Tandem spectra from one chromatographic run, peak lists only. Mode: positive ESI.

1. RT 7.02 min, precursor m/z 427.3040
	133.0899;14.5
	151.0967;21.2
	155.1743;9.6
	157.0493;9.5
	188.0688;10.1
	189.0422;11.0
	281.1100;10.4
	285.2743;9.9
	286.1050;13.0
	324.3286;16.3
	325.2034;17.3
	326.2099;16.9
	331.0639;11.9
	333.3762;9.3
	347.3135;81.5
	347.3986;16.7
	348.3170;15.3
	351.9444;11.0
	368.8716;9.8
	379.0046;12.4
	381.2251;26.8
	388.8357;12.1
	388.9676;12.9
	397.3057;12.6
	406.7623;9.9
	417.0190;12.0
	425.2961;13.0
	427.3058;100.0

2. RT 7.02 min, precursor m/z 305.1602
	255.1295;5.2
	263.8922;7.7
	267.0892;4.2
	276.9179;8.1
	286.2813;8.0
	288.0219;6.9
	303.1959;11.0
	305.1600;100.0

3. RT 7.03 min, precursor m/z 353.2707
	95.0181;17.2
	95.0646;2.8
	97.1017;16.5
	149.0992;19.7
	175.0312;13.7
	182.0658;24.2
	246.3052;19.1
	248.9378;15.0
	263.2383;10.7
	283.2591;9.7
	297.8925;17.2
	306.9030;17.6
	309.9043;13.3
	313.1970;27.9
	315.0312;23.8
	319.6821;15.0
	336.9029;15.9
	337.3128;9.0
	340.3986;23.8
	349.2892;12.0
	351.6660;12.9
	353.2684;100.0

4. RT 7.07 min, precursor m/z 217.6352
	91.0496;63.7
	131.0023;57.3
	138.1050;100.0
	178.1122;61.8
	183.0342;26.7
	191.1216;66.2
	192.9794;72.6
	197.1199;97.5
	198.1351;10.8
	200.9310;42.0
	206.1232;54.8
	215.8366;25.5
	216.0209;31.8
	216.0950;42.0

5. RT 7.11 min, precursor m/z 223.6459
	95.0857;21.1
	109.0984;26.4
	130.9997;57.0
	137.0149;9.4
	149.0126;100.0
	167.0233;61.5
	170.0183;20.0
	171.0621;45.7
	180.0732;20.0
	185.0664;26.8
	195.1292;29.8
	200.9984;30.6
	201.9688;22.6
	202.9451;37.4
	210.0148;23.4

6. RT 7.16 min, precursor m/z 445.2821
	95.0997;22.8
	103.0788;32.7
	124.1017;48.0
	161.1211;36.7
	175.1511;22.4
	181.0576;36.3
	218.8877;34.5
	237.2351;26.0
	253.9101;24.9
	255.1719;22.8
	262.9191;100.0
	271.1294;37.4
	271.9130;26.7
	280.9300;27.4
	281.1089;33.1
	283.2586;26.3
	287.1403;39.9
	293.1764;35.2
	304.9760;36.7
	321.3801;20.6
	332.8512;35.9
	337.1810;30.6
	338.8866;38.8
	408.1922;27.1
	420.4857;26.7
	428.8692;23.5
	442.3268;28.1
	442.7661;23.1

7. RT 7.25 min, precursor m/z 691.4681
	178.1171;3.2
	221.1295;2.5
	265.1028;2.5
	271.1521;4.2
	283.2642;14.1
	328.1407;3.0
	335.8241;2.6
	376.8494;4.7
	405.2030;4.3
	459.3019;3.5
	541.2687;2.7
	567.2028;2.6
	571.4216;16.5
	572.4186;3.0
	573.2462;2.9
	575.3918;2.5
	613.1435;2.5
	633.4529;15.4
	634.4623;2.5
	643.2161;2.7
	646.7851;2.9
	666.4096;3.4
	679.1871;2.6
	680.9944;4.8
	688.4713;3.4
	688.6481;3.6
	689.4418;2.8
	691.4653;100.0

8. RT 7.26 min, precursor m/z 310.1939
	113.1336;36.9
	145.0187;46.9
	181.0448;42.3
	207.0547;58.5
	212.0972;12.3
	247.0859;66.2
	251.0790;100.0
	277.0974;78.5
	280.9822;53.1
	282.0158;20.8
	282.7694;8.5
	283.2610;40.8
	288.8910;60.8
	292.2677;70.0
	293.1788;60.8
	299.9031;53.9
	302.9029;100.0

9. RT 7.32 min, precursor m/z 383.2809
	142.9418;1.8
	152.0574;6.1
	202.9419;6.7
	231.0154;3.4
	309.8832;4.2
	311.1888;2.8
	317.1991;7.2
	336.2210;4.4
	337.2009;2.9
	339.1524;3.2
	341.1514;3.7
	349.1714;3.6
	355.2148;2.2
	355.3693;3.8
	363.7804;4.9
	375.3148;1.6
	380.2823;1.3
	381.2847;14.2
	383.2754;100.0

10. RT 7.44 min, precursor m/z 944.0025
	157.1253;6.8
	159.0827;7.8
	217.1528;3.6
	309.2816;6.8
	367.2851;5.4
	417.2104;4.2
	454.3360;3.3
	528.3275;6.8
	594.7120;9.1
	639.3893;4.9
	675.4740;2.8
	728.8968;6.7
	739.9551;4.9
	751.4911;3.5
	814.9539;3.3
	827.6765;5.5
	834.1697;4.8
	852.6070;3.8
	856.1097;3.7
	868.7178;4.8
	893.0181;6.2
	904.0621;2.8
	919.4243;5.2
	939.6105;3.1
	940.6286;13.8
	941.6453;7.2
	942.0688;4.8
	943.9893;100.0

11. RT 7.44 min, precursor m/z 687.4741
	117.0848;3.7
	165.0625;4.0
	189.0474;3.4
	201.0417;2.6
	268.1587;4.9
	276.1661;2.9
	311.1982;5.1
	312.3077;3.2
	379.8780;2.6
	419.2225;2.7
	441.7359;3.7
	462.5603;4.0
	488.8151;3.2
	499.7818;2.9
	515.3278;3.4
	519.2661;2.4
	522.2938;4.3
	525.2769;3.0
	552.3060;4.3
	581.2488;2.8
	582.2460;2.9
	611.4805;4.2
	655.5942;3.7
	674.9016;3.1
	683.6740;5.1
	684.3859;2.9
	684.5649;4.7
	687.4642;100.0

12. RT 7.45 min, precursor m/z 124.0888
	106.0038;9.4
	124.0887;100.0

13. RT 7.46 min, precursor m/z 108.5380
	77.5001;61.6
	79.0200;90.9
	92.0275;63.9
	99.5117;86.4
	99.5305;100.0

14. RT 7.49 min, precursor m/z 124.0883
	97.0753;8.9
	124.0895;100.0

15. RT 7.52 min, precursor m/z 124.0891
	107.0725;8.4
	124.0879;100.0

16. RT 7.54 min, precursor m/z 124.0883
	92.9400;2.4
	124.0871;100.0

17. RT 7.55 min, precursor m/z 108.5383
	90.5305;100.0

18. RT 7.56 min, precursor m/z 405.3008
	232.9329;100.0
	241.9353;14.5
	250.1485;45.2
	300.2851;50.8
	349.9159;62.9
	362.3023;60.4
	371.2399;28.2
	385.2977;58.0
	386.8431;20.2

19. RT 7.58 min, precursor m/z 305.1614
	224.8603;7.7
	272.0463;3.8
	279.1995;5.9
	305.1599;100.0

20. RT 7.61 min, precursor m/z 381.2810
	107.0873;9.3
	168.9776;8.3
	202.8909;5.7
	243.0986;9.3
	248.9181;14.7
	309.2700;12.5
	320.8607;4.2
	350.9390;12.4
	362.8474;11.0
	372.0605;1.5
	379.2139;9.0
	379.2851;11.8
	381.2790;100.0

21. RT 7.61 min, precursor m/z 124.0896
	123.0938;8.6
	124.0324;23.1
	124.0877;100.0

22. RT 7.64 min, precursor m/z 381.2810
	219.2119;5.5
	264.9023;8.8
	267.0834;6.1
	338.9785;6.0
	345.2164;3.0
	349.2283;6.5
	375.9088;4.4
	377.2299;2.4
	379.4345;9.7
	381.2776;100.0

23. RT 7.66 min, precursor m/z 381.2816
	123.1375;19.3
	174.0725;25.6
	204.9907;5.4
	218.0954;22.9
	222.9142;4.1
	251.0772;26.6
	264.1519;23.9
	270.9530;16.8
	294.1474;14.9
	294.8690;17.3
	321.8116;12.9
	323.1300;13.7
	337.0062;13.4
	357.1912;14.1
	359.2810;19.5
	361.1606;15.4
	366.1486;9.8
	370.8305;21.0
	377.2574;16.6
	379.2085;12.4
	379.2486;16.8
	381.2781;100.0

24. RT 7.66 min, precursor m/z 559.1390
	125.1337;35.8
	127.1123;30.7
	199.1090;32.8
	205.1934;21.2
	217.8695;4.0
	252.2609;30.3
	259.0494;28.5
	278.0919;26.6
	307.1661;5.5
	335.3028;41.6
	448.3136;20.1
	494.9716;29.2
	502.3930;25.5
	509.5404;13.1
	539.4605;23.4
	542.0344;7.3
	544.7366;25.5
	557.2643;20.1
	557.3570;16.4
	557.3894;16.4
	559.1310;100.0

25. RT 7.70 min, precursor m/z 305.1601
	189.0056;7.3
	286.9065;4.9
	303.1674;5.5
	305.1593;100.0

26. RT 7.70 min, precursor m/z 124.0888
	108.5518;1.6
	124.0881;100.0

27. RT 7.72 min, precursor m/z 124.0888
	123.0913;7.9
	123.1393;11.5
	124.0867;100.0
	124.1093;10.2

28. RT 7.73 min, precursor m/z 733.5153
	161.1155;3.1
	233.0667;3.8
	340.3039;3.1
	407.8447;2.9
	427.2956;3.7
	431.8480;3.6
	449.2703;1.6
	450.2595;2.3
	451.2313;1.3
	463.2540;2.6
	468.1902;0.9
	513.3362;4.3
	531.7127;2.5
	620.3792;2.7
	677.4676;2.1
	697.4099;3.3
	705.7335;1.6
	710.2831;3.8
	714.7034;2.0
	716.4928;2.0
	724.5803;1.6
	724.8729;1.3
	730.5109;2.0
	731.5157;1.8
	731.8071;1.0
	731.9618;2.4
	733.5044;100.0

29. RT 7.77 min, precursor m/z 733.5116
	89.0574;3.7
	177.0875;2.5
	188.1085;5.8
	243.1062;2.5
	257.1382;2.1
	271.1504;5.1
	311.2883;2.1
	321.1050;3.5
	331.2059;3.2
	355.9240;4.3
	381.2934;2.1
	415.3136;2.7
	421.3655;2.5
	432.8465;2.4
	448.2976;4.8
	465.2630;2.2
	478.8201;2.5
	482.8128;3.0
	503.2850;3.4
	633.4290;1.9
	672.4171;1.7
	703.4545;2.8
	729.5781;3.7
	730.4113;7.6
	730.7250;3.4
	731.4908;1.8
	731.5401;2.2
	733.5051;100.0

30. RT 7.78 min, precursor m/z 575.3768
	89.0577;11.3
	131.0689;5.0
	133.0874;6.2
	137.1312;4.9
	168.0535;6.7
	177.1182;6.3
	271.1458;5.0
	274.8919;5.5
	285.0401;5.3
	297.2806;5.7
	311.3017;5.4
	320.8935;4.9
	337.3114;5.0
	338.2040;6.3
	340.2198;3.9
	390.8535;7.5
	443.3044;5.4
	506.8415;3.6
	519.3491;5.3
	528.8071;4.2
	539.3608;7.6
	564.8893;5.7
	572.3577;3.6
	572.4165;4.1
	572.8797;8.8
	573.4299;89.6
	573.8008;3.9
	575.3803;100.0

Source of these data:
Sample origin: Homo sapiens
Acquired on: maXis
Study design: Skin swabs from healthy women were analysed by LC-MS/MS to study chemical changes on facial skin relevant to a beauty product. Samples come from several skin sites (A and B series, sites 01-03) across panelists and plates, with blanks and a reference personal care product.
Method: C18 reverse phase, ESI positive, maXis
Material: facial skin swab
Extract: ethanol-water 1:1
Clinical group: healthy
Title: Shiseido skin samples
Tags: skin, beauty products
Accession: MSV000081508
